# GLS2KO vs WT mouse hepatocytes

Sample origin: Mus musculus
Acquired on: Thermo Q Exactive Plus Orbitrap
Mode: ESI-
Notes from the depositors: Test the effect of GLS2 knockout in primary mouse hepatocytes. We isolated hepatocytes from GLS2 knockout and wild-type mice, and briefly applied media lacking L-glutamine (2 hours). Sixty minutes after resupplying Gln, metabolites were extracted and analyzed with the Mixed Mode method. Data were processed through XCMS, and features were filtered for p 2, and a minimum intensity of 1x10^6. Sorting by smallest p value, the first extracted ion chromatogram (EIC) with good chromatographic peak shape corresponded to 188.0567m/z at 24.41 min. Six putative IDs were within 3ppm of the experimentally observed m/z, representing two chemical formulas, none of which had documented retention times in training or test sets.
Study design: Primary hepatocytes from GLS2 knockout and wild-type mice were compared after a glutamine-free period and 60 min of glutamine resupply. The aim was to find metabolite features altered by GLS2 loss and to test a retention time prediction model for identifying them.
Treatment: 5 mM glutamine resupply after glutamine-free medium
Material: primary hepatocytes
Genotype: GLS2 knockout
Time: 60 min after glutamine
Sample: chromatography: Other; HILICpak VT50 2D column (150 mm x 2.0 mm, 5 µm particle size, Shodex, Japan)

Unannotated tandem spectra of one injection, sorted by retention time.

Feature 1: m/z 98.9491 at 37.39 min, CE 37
S (33-100%) | 98.949
W (0-8%) | 65.543	70.984	82.955

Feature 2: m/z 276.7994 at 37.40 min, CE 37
S (33-100%) | 126.905	276.799
W (0-8%) | 69.846	72.350	81.798	83.792	98.358	248.938

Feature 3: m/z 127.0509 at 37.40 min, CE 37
S (33-100%) | 126.905
W (0-8%) | 127.049

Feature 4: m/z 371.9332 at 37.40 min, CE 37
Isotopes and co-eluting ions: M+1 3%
S (33-100%) | 126.905
M (8-33%) | 51.111	122.763	157.770	182.702

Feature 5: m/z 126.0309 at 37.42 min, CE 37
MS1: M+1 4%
S (33-100%) | 66.823	71.688	120.941	126.031

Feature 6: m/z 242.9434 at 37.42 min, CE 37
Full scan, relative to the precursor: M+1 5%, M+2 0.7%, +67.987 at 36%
S (33-100%) | 146.961	174.956
M (8-33%) | 118.966
W (0-8%) | 61.047	198.879

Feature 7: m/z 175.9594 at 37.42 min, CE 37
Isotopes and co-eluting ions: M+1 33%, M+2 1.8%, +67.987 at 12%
S (33-100%) | 147.964
M (8-33%) | 79.560	93.710	95.609	109.910	111.107	116.206

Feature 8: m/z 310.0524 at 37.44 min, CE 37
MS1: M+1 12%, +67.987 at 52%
S (33-100%) | 72.052	74.348	102.056	113.620	170.045	303.544

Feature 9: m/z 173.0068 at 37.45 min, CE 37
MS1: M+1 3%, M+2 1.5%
S (33-100%) | 75.009
M (8-33%) | 154.948
W (0-8%) | 51.964

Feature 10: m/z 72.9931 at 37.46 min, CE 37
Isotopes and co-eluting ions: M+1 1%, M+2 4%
S (33-100%) | 60.277	63.959	72.993

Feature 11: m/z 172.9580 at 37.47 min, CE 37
S (33-100%) | 75.009
M (8-33%) | 154.948
W (0-8%) | 172.958

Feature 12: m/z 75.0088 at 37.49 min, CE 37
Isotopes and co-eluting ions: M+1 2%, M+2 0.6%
S (33-100%) | 75.009
W (0-8%) | 72.916	72.993

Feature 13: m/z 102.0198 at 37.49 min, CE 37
S (33-100%) | 52.861	54.452	64.095	65.432

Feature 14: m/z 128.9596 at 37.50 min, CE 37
S (33-100%) | 50.455	64.261	72.808	106.782

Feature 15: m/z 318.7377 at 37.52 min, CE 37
S (33-100%) | 318.738
M (8-33%) | 126.905
W (0-8%) | 56.816	88.185	88.411	90.566	105.402	263.461	277.849

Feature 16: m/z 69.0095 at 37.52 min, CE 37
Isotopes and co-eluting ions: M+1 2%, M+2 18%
S (33-100%) | 69.010

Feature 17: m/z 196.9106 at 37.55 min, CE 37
S (33-100%) | 126.905
M (8-33%) | 196.911
W (0-8%) | 55.884	65.565	80.377	84.072	98.692	118.335	192.607

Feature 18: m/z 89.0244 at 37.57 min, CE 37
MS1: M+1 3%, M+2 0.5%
S (33-100%) | 89.024
W (0-8%) | 52.644	65.107	65.397	71.014	72.543	87.009

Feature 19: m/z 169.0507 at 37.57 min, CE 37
S (33-100%) | 102.056
M (8-33%) | 70.296	80.268	82.476	86.476	107.343	138.476

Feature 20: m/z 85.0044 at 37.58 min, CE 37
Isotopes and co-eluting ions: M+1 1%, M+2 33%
S (33-100%) | 85.005
W (0-8%) | 57.993	74.184

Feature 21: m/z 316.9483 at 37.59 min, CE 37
S (33-100%) | 112.986	126.905
M (8-33%) | 72.811
W (0-8%) | 67.878	74.703	80.560	80.764	97.203	109.233	126.468	140.752

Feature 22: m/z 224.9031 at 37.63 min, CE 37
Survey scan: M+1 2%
S (33-100%) | 126.905
W (0-8%) | 224.904

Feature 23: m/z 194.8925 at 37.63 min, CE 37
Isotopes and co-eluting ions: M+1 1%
S (33-100%) | 126.905
W (0-8%) | 194.893

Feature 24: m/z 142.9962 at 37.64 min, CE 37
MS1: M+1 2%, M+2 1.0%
S (33-100%) | 75.009
W (0-8%) | 53.670	75.195	86.412	109.321

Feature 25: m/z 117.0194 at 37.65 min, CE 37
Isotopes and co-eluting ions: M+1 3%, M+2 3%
S (33-100%) | 73.030	117.020

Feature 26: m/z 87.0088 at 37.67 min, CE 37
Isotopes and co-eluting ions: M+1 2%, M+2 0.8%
S (33-100%) | 55.926	72.221

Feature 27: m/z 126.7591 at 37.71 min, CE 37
S (33-100%) | 126.905

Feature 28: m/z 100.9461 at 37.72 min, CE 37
S (33-100%) | 100.946
M (8-33%) | 72.291
W (0-8%) | 53.175	62.234	68.278	78.556	91.837

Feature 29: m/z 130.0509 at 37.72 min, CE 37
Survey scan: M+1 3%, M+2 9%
S (33-100%) | 76.094	107.629	116.985

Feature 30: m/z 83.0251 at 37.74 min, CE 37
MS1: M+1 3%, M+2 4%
S (33-100%) | 83.025
M (8-33%) | 51.690	56.844	59.345	62.477	76.618
